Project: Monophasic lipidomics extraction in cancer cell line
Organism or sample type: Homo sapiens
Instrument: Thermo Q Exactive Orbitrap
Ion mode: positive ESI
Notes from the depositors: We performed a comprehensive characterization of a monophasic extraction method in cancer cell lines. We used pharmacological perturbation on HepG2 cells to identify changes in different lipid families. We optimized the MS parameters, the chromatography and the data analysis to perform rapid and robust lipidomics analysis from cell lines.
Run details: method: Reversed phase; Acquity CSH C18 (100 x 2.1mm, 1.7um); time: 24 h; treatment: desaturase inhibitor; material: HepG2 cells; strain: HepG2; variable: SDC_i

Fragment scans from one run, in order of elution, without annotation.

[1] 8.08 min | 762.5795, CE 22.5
(577.5189 999)
(184.0733 349)
(185.0769 139)
(186.0778 136)
(621.4851 111)
(164.0083 70)
(341.3047 46)
(719.4640 45)
(187.0813 28)
(83.0855 28)
(81.0697 28)
(95.0856 27)
(237.2213 27)
(324.2532 25)
(578.5223 24)
(267.2673 22)
(120.9660 21)
(219.2104 20)
(97.1012 20)

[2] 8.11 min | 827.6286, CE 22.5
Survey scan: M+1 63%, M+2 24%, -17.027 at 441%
(599.5029 999)
(88.1121 440)
(313.2741 283)
(628.5344 155)
(184.0738 125)
(102.0544 46)
(642.5526 38)
(203.1795 36)
(403.4016 32)
(291.9706 31)
(216.1716 24)
(61.0692 24)
(88.0299 22)

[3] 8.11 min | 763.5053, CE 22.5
(578.5225 999)
(577.5187 242)
(622.4880 145)
(341.3047 89)
(164.0080 89)
(184.0733 80)
(342.3083 65)
(720.4643 62)
(763.5049 56)
(95.0855 39)
(120.9660 34)
(81.0699 34)
(185.0768 32)
(83.0855 30)
(237.2216 29)
(186.0778 29)
(135.1166 27)
(71.0857 26)
(621.4839 26)
(57.0702 25)
(219.2105 25)
(121.1011 25)
(97.1013 23)
(109.1011 21)
(600.5071 21)
(324.2529 20)

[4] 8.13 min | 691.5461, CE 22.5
(550.4911 999)
(184.0733 190)
(549.4874 84)
(576.5067 29)
(83.0855 25)
(185.0769 25)

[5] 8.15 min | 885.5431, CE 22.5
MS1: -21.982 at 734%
(283.0187 999)
(184.0732 396)
(885.5452 192)
(625.5150 125)
(603.5356 121)
(405.8630 25)
(510.5320 25)
(300.0237 24)

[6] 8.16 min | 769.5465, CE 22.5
(628.5286 999)
(627.5255 308)
(340.2923 210)
(626.5231 203)
(341.2958 186)
(184.0734 180)
(339.2892 128)
(342.3016 80)
(95.0859 44)
(81.0702 36)
(314.2773 36)
(203.1794 35)
(121.1014 35)
(83.0859 35)
(313.2750 28)
(119.0857 27)
(204.1838 27)
(67.0546 27)
(96.0889 25)

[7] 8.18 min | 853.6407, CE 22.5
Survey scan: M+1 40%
(625.5190 999)
(88.1121 382)
(339.2897 269)
(654.5526 41)
(755.5483 34)
(203.1791 30)
(531.3357 25)
(468.3350 25)
(184.0722 24)
(122.1569 23)

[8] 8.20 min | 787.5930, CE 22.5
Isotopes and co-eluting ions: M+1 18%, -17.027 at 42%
(184.0733 999)
(185.0768 331)
(186.0778 211)
(787.5944 71)
(603.5347 57)

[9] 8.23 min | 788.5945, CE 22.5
(603.5345 999)
(184.0732 173)
(185.0768 73)
(186.0776 68)
(647.4996 62)
(67.0598 46)
(95.0855 46)
(164.0082 40)
(81.0699 34)
(350.2687 28)
(341.3051 27)
(337.2735 24)
(267.2677 22)
(263.2367 21)
(67.0543 21)
(71.0857 20)

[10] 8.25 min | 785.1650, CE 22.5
(184.0733 999)
(185.0768 43)

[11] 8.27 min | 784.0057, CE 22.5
(184.0733 999)

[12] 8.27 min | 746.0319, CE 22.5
(184.0732 999)

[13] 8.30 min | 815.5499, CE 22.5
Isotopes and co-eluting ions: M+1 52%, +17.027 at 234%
(630.5525 999)
(184.0724 551)
(186.0786 159)
(185.0770 157)
(629.5477 150)
(341.3037 130)
(783.7795 89)
(259.2696 70)
(70.0618 67)
(104.1083 67)
(132.8755 67)
(162.0428 64)
(227.2154 64)
(131.0108 57)
(77.8756 56)

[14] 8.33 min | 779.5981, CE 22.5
(184.0734 999)
(638.5223 397)
(779.5986 122)
(185.0769 121)
(637.5176 33)

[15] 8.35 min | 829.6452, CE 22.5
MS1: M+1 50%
(601.5185 999)
(88.1121 347)
(184.0728 298)
(102.1281 50)
(790.4231 43)
(587.4949 41)
(214.7895 40)
(265.2567 38)
(75.9096 33)
(76.9036 29)

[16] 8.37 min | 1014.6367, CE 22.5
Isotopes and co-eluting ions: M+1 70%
(574.5554 999)
(264.2681 891)
(592.5663 759)
(916.6567 247)
(562.5546 234)
(252.2681 127)
(576.5707 98)
(236.2372 83)
(883.8875 78)
(282.2788 73)
(473.5425 61)
(198.0327 60)
(320.8579 59)
(93.0292 51)

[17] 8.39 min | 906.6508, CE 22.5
(629.5504 999)
(546.5242 426)
(564.5345 401)
(264.2683 397)
(341.3047 141)
(534.5257 109)
(252.2683 84)
(236.2380 83)
(548.5386 67)
(888.6380 60)
(282.2787 45)
(69.9506 42)
(300.2896 39)
(630.5499 38)
(339.2900 36)
(95.0856 30)
(81.0698 29)
(121.1009 25)
(109.1008 23)

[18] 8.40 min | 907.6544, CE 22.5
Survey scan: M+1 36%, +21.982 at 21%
(630.5536 999)
(264.2683 589)
(547.5273 496)
(565.5382 494)
(564.5333 243)
(265.2715 227)
(629.5492 226)
(546.5255 220)
(535.5305 208)
(889.6382 152)
(341.3059 140)
(236.2374 118)
(549.5410 88)
(534.5268 84)
(252.2694 81)
(342.3076 76)
(300.2901 74)
(237.2415 41)
(630.4497 39)
(282.2789 39)
(70.0617 35)
(95.0859 31)
(548.5418 29)
(339.2886 27)
(718.5957 27)
(253.2728 26)
(283.2803 24)
(121.1011 24)
(682.9904 24)
(340.2904 23)
(470.8737 23)
(266.2547 22)

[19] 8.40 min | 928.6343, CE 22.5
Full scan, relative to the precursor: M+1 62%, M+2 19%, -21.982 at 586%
(928.6320 999)
(184.0748 25)
(894.0380 19)
(93.9946 17)
(108.0929 17)
(66.0954 17)
(409.4456 17)
(86.9028 16)

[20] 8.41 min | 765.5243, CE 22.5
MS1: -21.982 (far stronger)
(164.0084 999)
(624.5056 820)
(625.5174 784)
(765.5253 590)
(722.4817 381)
(341.3065 290)
(120.9657 289)
(602.5190 288)
(184.0732 188)
(623.4954 88)
(580.5328 84)
(185.0778 47)
(683.9372 45)
(574.9086 41)

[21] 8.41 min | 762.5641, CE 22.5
(184.0733 999)
(577.5186 220)
(762.5661 180)
(185.0771 112)
(186.0773 57)

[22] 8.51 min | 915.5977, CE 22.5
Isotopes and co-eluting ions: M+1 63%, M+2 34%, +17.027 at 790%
(655.5649 999)
(184.0732 575)
(784.5808 135)
(278.7260 38)
(367.6530 34)
(586.8312 31)
(127.1513 29)
(83.9976 25)
(121.0336 25)

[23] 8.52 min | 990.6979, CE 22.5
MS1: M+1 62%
(102.1277 999)
(905.6949 34)
(765.6727 34)
(638.8830 33)
(354.0316 33)
(948.8169 30)
(315.9336 30)
(357.0857 29)
(163.1305 27)
(134.0895 26)
(181.8495 25)

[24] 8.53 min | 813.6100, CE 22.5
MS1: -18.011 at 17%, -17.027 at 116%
(184.0733 999)
(185.0767 248)
(186.0777 168)
(629.5490 163)
(813.6084 61)
(628.5355 57)

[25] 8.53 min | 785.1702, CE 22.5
(184.0732 999)
(185.0767 43)

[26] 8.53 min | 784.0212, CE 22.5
(184.0732 999)

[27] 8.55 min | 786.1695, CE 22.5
(184.0732 999)
(185.0767 152)

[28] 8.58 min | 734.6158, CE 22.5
(184.0730 999)

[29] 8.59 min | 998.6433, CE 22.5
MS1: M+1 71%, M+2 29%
(264.2682 999)
(576.5720 915)
(236.2363 434)
(900.6729 373)
(558.5603 261)
(738.6251 84)
(386.8318 69)
(311.6766 56)
(224.2382 54)
(464.9392 53)

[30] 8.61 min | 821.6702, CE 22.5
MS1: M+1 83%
(184.0733 999)
(734.5667 197)

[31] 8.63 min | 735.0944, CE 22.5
(184.0732 999)
(185.0768 34)

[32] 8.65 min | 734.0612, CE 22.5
(184.0733 999)

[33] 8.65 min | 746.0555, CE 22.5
(184.0733 999)
(196.0731 42)
(146.9820 39)
(86.0963 32)
(604.5199 28)

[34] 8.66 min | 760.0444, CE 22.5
(184.0732 999)

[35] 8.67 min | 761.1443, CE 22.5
(184.0732 999)
(185.0766 44)

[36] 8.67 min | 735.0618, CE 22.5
(184.0732 999)
(185.0767 23)

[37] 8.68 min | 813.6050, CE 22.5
(184.0733 999)
(185.0768 292)
(186.0777 186)
(629.5499 137)
(341.3044 60)
(813.6063 55)

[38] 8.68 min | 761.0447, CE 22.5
(184.0732 999)
(185.0767 24)

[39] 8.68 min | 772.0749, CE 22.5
(184.0733 999)
(146.9816 62)
(196.0733 59)
(86.0964 36)
(599.5023 33)
(723.4883 30)
(760.5829 26)

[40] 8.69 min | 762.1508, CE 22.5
(184.0732 999)
(185.0767 162)
